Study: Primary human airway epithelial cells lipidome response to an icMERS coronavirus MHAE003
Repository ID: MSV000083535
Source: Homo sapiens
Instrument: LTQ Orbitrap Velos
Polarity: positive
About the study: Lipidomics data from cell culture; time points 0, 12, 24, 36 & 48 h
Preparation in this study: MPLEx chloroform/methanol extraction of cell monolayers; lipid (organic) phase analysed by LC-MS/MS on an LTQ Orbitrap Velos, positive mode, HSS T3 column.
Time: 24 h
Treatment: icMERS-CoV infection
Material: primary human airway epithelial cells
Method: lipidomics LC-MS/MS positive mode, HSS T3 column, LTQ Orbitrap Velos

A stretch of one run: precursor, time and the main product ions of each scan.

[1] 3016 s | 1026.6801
strong (>30%): 1009.0233
medium (5-30%): 520.7097 521.7628 522.6622 540.6975 846.8917 864.8962
weak (<5%): 538.5928 539.6682 684.8566 702.7526 914.0243 914.9280 1009.9706

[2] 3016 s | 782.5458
strong (>30%): 184.1646 695.6809
medium (5-30%): 185.1073 641.7429 647.6766 764.8456 765.8405
weak (<5%): 186.1127 398.7805 518.6571 521.6831 597.7056 628.8484 642.6857 648.6804 670.7179 696.4114 722.9722 723.8074 735.9257 764.0862

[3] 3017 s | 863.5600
strong (>30%): 732.8824 845.8784
medium (5-30%): 419.3563 520.8702 521.7132 525.4969 539.7689 577.7198 581.5840 601.6953 602.7716 603.8291 731.7300 751.9478 787.8362 803.8413 805.9288 816.9889 831.8856 834.2506 845.2087 846.7715

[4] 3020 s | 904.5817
strong (>30%): 210.2627
medium (5-30%): 225.2527 355.7402 604.1686 787.9069 798.8671 847.0607 887.0768 887.9856
weak (<5%): 354.6677 463.3812 472.6925 536.6038 543.9436 559.7336 594.6571 599.6737 844.0692 868.9017 871.0516 872.8923 893.7001

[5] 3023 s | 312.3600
strong (>30%): 155.1767 201.2042 270.8534 285.3376
medium (5-30%): 124.9749 226.2610 283.0708

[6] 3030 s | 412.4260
strong (>30%): 301.2809 384.7189 393.7068
medium (5-30%): 128.1550 140.1620 191.9060 216.2590 217.1840 230.8534 301.9340 320.0106 336.7859 337.8835 341.2455 381.6755

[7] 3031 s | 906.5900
strong (>30%): 601.7504 720.6625 874.8076 888.9768 889.9780
medium (5-30%): 309.3708 332.2098 355.2082 429.1902 549.5295 559.6540 646.9984 695.6533 808.2585 825.8248 846.6998 848.8392 861.0470 871.1566 871.8246 887.9619 896.0870

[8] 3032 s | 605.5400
strong (>30%): 267.3011 530.7172 531.6987 549.5576 587.7299
medium (5-30%): 149.1936 151.1616 493.5361 545.7719 547.6883 548.7526 586.7810

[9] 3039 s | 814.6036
strong (>30%): 184.1416 629.7870
medium (5-30%): 627.8998 628.9127 702.0050 756.8392 782.9298 796.8628
weak (<5%): 184.8113 474.7352 576.0371 596.1459 612.6719 630.6745 682.0613 694.6879 702.8604 754.7826 755.7964 758.7319 778.9557 797.4824

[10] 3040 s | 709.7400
strong (>30%): 184.1256 653.6099 691.8577
medium (5-30%): 185.1070 341.2595 357.9599 568.7578 585.7142 597.7429 607.7026 628.9258 633.8646 648.8695 649.8669 650.9689 651.7740 660.6458 663.7896 664.7976 667.6941 690.8947 692.8385

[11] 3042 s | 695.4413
strong (>30%): 471.1926 527.2549 583.3176 639.3801
medium (5-30%): 153.0910 181.0857 184.0732 237.1483 347.1769 509.2440 695.4424
weak (<5%): 185.0768 209.1531 291.1140 321.0884 345.1608 403.2404 415.1305 453.1813 481.2506 565.3062

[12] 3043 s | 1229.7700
strong (>30%): 353.6927 525.6411 627.5971 718.6807 730.9169 768.6617 915.4158 970.0386 1017.0057 1027.0073 1057.5120 1072.1573 1091.3140 1100.4296 1116.2455 1117.2692 1188.1423 1194.3771 1198.0739 1211.3523 1212.3689 1215.3212

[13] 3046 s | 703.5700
strong (>30%): 184.1385
medium (5-30%): 685.8215
weak (<5%): 520.7441 645.7510 647.7116

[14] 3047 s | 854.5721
strong (>30%): 575.6815 836.7944
medium (5-30%): 184.1446 494.4781 577.7600 585.7278 588.5186 594.6310 599.7565 669.7731 695.7861 716.1288 741.8167 778.7758 794.9224 795.8688 796.8585 811.1199 818.9702 820.9570 822.9478 837.8361

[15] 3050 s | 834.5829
strong (>30%): 647.6902 675.6953 676.6818
medium (5-30%): 184.1136 563.5662 674.6672 692.6594 703.7703 704.7429 720.7858 788.9329
weak (<5%): 184.8389 262.2040 503.5528 548.6696 632.6580 646.7983 648.7820 660.7305 702.7217 816.9297

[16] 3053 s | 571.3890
strong (>30%): 515.5878 552.7564 553.7234
medium (5-30%): 454.7389 513.6565 514.5497 525.6999 534.7626 554.6844
weak (<5%): 196.1769 385.4320 440.6845 455.6974 459.6602 487.5167 497.8594 508.6795 511.6984 516.6940 535.7435 536.7982 563.2629

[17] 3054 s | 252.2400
strong (>30%): 180.9169
weak (<5%): 109.0926 179.0408 196.0313 235.9662

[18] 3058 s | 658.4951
strong (>30%): 626.7154 627.7059 639.7623 640.7389
medium (5-30%): 294.2759 320.3807 459.4875 545.6651 546.5272 571.6349 599.7458 600.6900 601.5834 602.5798 613.7110 621.7435 622.7864 641.7199
weak (<5%): 513.6804 570.7599 584.7269 625.5256

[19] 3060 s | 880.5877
strong (>30%): 338.3834 355.0983 538.5846 603.7646 618.7381 619.8914 620.9097 694.8486 734.8444 767.9216 821.0925 845.9198 848.8240 862.9166
medium (5-30%): 362.9431 569.5731 580.1171 595.6936 611.8293 690.1302 768.8347 822.3978

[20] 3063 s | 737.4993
strong (>30%): 184.0730
medium (5-30%): 103.9746 185.0771 217.1091 433.0567 536.1526 549.2863 605.3792 639.4368 661.4327 712.1746
weak (<5%): 318.0667 576.9609 604.4785

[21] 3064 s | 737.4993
strong (>30%): 679.7140
medium (5-30%): 184.1463 552.6989 639.6638 678.7870 691.6777 702.7687 718.9243 719.8470
weak (<5%): 185.1368 435.4130 527.5974 579.7182 595.8456 596.6609 619.6736 624.2592 647.5891 680.6779 681.6722 692.6945 720.8229

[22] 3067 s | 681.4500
strong (>30%): 550.3159 551.3187 607.3812 663.4431
medium (5-30%): 494.2521 495.2552 549.3105 553.3307 606.3779
weak (<5%): 264.2669 475.2563 496.2659 497.2751 605.3806

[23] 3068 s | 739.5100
strong (>30%): 184.0729
medium (5-30%): 93.0004 95.0859 110.8693 119.1585 137.1288 155.0102 185.0763 211.0361 264.9905 267.8251 303.7072 322.6848 332.1927 493.2361 504.7208 535.7267 549.3121 566.4445 641.4274 648.4286 713.5896

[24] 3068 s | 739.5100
strong (>30%): 722.4297
medium (5-30%): 598.6660 648.7146 680.6415 681.6589
weak (<5%): 184.0640 365.4384 475.3822 597.6221 641.7666 693.6003 720.7323 723.1940

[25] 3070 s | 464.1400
strong (>30%): 343.0150 361.0257
medium (5-30%): 109.1008 123.1155 137.1309 149.0448 151.0413 167.0546 225.0438 359.0280 360.0293 431.0872
weak (<5%): 106.9169 107.0869 222.7627 232.2575 265.3198 417.4209 421.9325

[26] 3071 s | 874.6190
strong (>30%): 195.0772 196.1793 689.9349 757.7893
medium (5-30%): 196.8656 581.6239 679.6744 680.7292 689.1460 856.3151 857.0081
weak (<5%): 290.2442 365.4236 604.7692 605.7812 638.3987 685.6471 688.3877 730.5734 814.8409 843.0792 858.0245

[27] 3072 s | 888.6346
strong (>30%): 210.1829 211.2088 603.8234
medium (5-30%): 287.1951 627.7150 629.8354 679.8102 680.7571 757.7327 758.8522 759.8683 777.0901 788.8081 831.8013 857.9271 871.0056 872.0790
weak (<5%): 556.3922 628.8158 704.8942 777.9520 830.0897

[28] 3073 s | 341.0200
strong (>30%): 341.0174
medium (5-30%): 324.9862
weak (<5%): 91.0573 310.9686 326.9637

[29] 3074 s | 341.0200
strong (>30%): 325.0810
medium (5-30%): 323.3844 326.1620
weak (<5%): 73.1032 204.8262 327.0884

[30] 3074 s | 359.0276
strong (>30%): 97.1013 111.1164 140.9168 149.1340 177.1640 191.1788 303.2657 313.3231

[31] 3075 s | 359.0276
strong (>30%): 317.3772 341.3975
medium (5-30%): 105.1440 123.0358 125.1245 206.7566 211.1671 246.2976 270.8020 282.3015 288.2671 298.8347 314.3637 323.2474 343.2014 348.1024

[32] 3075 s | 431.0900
strong (>30%): 343.0153 361.0257
medium (5-30%): 149.0448 151.0414 167.0553 201.1270 202.1306 341.0175 342.0175 359.0281 360.0289 431.0869
weak (<5%): 150.0434 169.0516 225.0427 227.0383 326.9839 344.9937

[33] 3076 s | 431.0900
strong (>30%): 343.1890
medium (5-30%): 341.1934 342.2043 344.0319
weak (<5%): 361.2212

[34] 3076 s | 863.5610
strong (>30%): 603.7745 679.8097 690.2705 732.8386 845.9301
medium (5-30%): 409.3581 478.3694 541.5089 578.8463 581.6217 680.7294 732.1213 748.6581 752.0035 769.9976 782.8733 787.9471 804.1100 804.9645 806.0492 827.8462 847.0842

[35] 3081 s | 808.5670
strong (>30%): 184.1508 537.5923 621.6740 649.6904 650.6780 666.6677 762.8092
medium (5-30%): 185.0290 222.1744 425.4590 477.5636 478.5164 606.5936 620.8293 622.7327 648.6537 678.7260 790.7734
weak (<5%): 536.7480 550.6298 607.6052 694.7263

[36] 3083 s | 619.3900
strong (>30%): 507.2655 563.3275
medium (5-30%): 619.3905
weak (<5%): 451.2026

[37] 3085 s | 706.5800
strong (>30%): 184.0731 185.0767
medium (5-30%): 186.0775
weak (<5%): 124.9999 187.0813

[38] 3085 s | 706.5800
strong (>30%): 184.2234 185.1680
medium (5-30%): 186.2232 687.8529 688.8206

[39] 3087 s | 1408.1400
strong (>30%): 703.8344 704.8016 886.9188 887.9031
medium (5-30%): 705.7565 718.8080 888.8727
weak (<5%): 685.7382 686.7439 717.8278

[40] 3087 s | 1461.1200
strong (>30%): 703.7843 704.7943 756.8035 757.7900 939.9187 940.8959
medium (5-30%): 705.7529 730.7493 758.7594 770.7919 771.7920 941.8428
weak (<5%): 717.7997 718.8234 731.7512

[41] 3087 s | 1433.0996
strong (>30%): 703.8157 730.7758 913.8694 914.8567
medium (5-30%): 704.7871 731.7703 744.8165
weak (<5%): 717.8877 745.8757

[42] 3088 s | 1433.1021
strong (>30%): 703.7731 730.7551 913.8549
medium (5-30%): 744.7773
weak (<5%): 685.7855 717.7610 914.9364

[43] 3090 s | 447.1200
strong (>30%): 343.0147 361.0254
medium (5-30%): 149.0446 151.0409 167.0552 225.0439 342.0160 359.0288 360.0280
weak (<5%): 106.9122 190.7695 227.0410 253.9246 259.7097 300.7471

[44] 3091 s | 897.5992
strong (>30%): 703.7469 756.8514 780.8997 784.8540 785.8899 880.0593
medium (5-30%): 398.4296 475.7057 476.6905 479.8232 578.9081 604.8516 605.6049 638.0029 713.0538 714.9017 795.8798 822.0907 864.1128 865.9988 878.9270 881.1152

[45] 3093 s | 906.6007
strong (>30%): 309.3769 355.1810 396.3198 429.1417 430.4238 556.7585 579.7964 608.6123 646.5211 706.8330 801.3773 804.8138 831.8257 870.8563 888.0332 888.9464 897.7430
medium (5-30%): 552.3652 559.7814 697.7065 848.8794 884.3875

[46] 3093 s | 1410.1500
strong (>30%): 184.0733
medium (5-30%): 124.9998 185.0768 186.0777
weak (<5%): 98.9843

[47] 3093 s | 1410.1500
strong (>30%): 703.8217 704.8190 705.8212 706.8014 887.9132 888.9279 889.8845
medium (5-30%): 707.7843 886.8695 890.9169
weak (<5%): 686.7881 687.8422 718.8759 719.8696 720.8483

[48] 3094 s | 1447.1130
strong (>30%): 703.8214 744.7922 927.8932
medium (5-30%): 758.7631
weak (<5%): 703.0526 704.5920 717.8428 756.9252 868.9174 927.0437 928.9301 1388.4481

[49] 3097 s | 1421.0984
strong (>30%): 703.8206 718.8032 901.8523
medium (5-30%): 717.8524 732.8317

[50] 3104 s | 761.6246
strong (>30%): 184.2150 576.7843
medium (5-30%): 151.1814 432.1746 503.8984 505.4734 522.3665 548.1008 574.1801 575.7888 577.9974 620.7595 663.7166 703.7552 742.9858 743.9850
weak (<5%): 164.1013 224.2627 401.3054 524.7682 684.7563 701.8678

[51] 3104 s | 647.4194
strong (>30%): 535.2967 591.3594 647.4218
medium (5-30%): 479.2343

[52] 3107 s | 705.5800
strong (>30%): 184.0732
medium (5-30%): 185.0767 186.0774
weak (<5%): 124.9997

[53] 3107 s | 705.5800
strong (>30%): 184.1251
medium (5-30%): 185.1245 186.0927 686.8254 687.7562

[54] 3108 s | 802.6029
strong (>30%): 184.1075 603.7073 617.7374 743.7450 784.9110
medium (5-30%): 445.4842 522.7675 547.7361 604.6287 616.6060 619.7705 683.7206 690.1768 690.8776 692.0070 744.7949 766.9420 768.8263 771.0549 785.9700
weak (<5%): 503.4724 683.0695

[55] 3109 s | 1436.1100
strong (>30%): 704.8129 706.7531 730.7552 731.7706 732.7478 913.9805 914.8669 915.8740
medium (5-30%): 703.7603 705.8608 720.8433 733.8689 744.8291 745.7962 746.9283 916.9937
weak (<5%): 707.4160 708.0698 720.1066 835.9956 890.0612 1377.4434

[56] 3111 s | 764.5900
strong (>30%): 579.7551
medium (5-30%): 577.7162 578.7729 623.7361 706.7617
weak (<5%): 580.7190 746.8132

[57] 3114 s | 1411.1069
strong (>30%): 706.8139
medium (5-30%): 704.9002 705.9719 707.8210 720.8383 889.8944 890.9120 891.9061
weak (<5%): 703.8569 708.7869 1353.3781

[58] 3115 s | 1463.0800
strong (>30%): 706.7684 707.7843 756.8132 757.7939
medium (5-30%): 720.8036 730.8070 731.7925 732.8542 770.8065 771.8158 939.8563 1404.4623
weak (<5%): 721.7915 889.8506 890.8406 940.9113 941.9728 942.9441 1403.3662

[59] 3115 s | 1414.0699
strong (>30%): 706.8149 707.7804
medium (5-30%): 708.7533 720.7886 721.7759 889.8798 890.8940
weak (<5%): 722.7893 891.8700 1354.3845 1355.3959

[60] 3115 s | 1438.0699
strong (>30%): 706.8110 707.7896 730.8009 731.7984
medium (5-30%): 708.8192 720.8225 721.8141 732.7748 744.8118 745.8088 914.9928 1378.4293
weak (<5%): 706.0426 722.8138 746.8282 889.9147 890.9420 913.8604 916.0117 1379.3345

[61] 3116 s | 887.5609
strong (>30%): 184.0730
medium (5-30%): 95.0859 283.0196 284.0205 287.2343 341.3049
weak (<5%): 97.1012 189.0317 204.8263 323.2637 325.2460 642.0159 673.4368 736.4392 763.5193 799.4020 848.7040

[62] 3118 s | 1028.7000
strong (>30%): 540.7523 541.7155 542.7656 703.8401 866.8677
medium (5-30%): 522.7871 523.8069 524.6943 702.8225 704.7526 864.8990 865.9175 917.0273 1011.1056
weak (<5%): 603.7886 752.6796 784.6320 867.6831 896.0692 915.9777 952.1577 1017.1047

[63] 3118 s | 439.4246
strong (>30%): 156.1706 383.3874 420.6517
medium (5-30%): 109.1501 154.0226 169.1806 181.1431 311.3734 326.6563 338.6682 353.6617 379.6514 402.6904 409.8315 422.5108 423.5053 424.8004
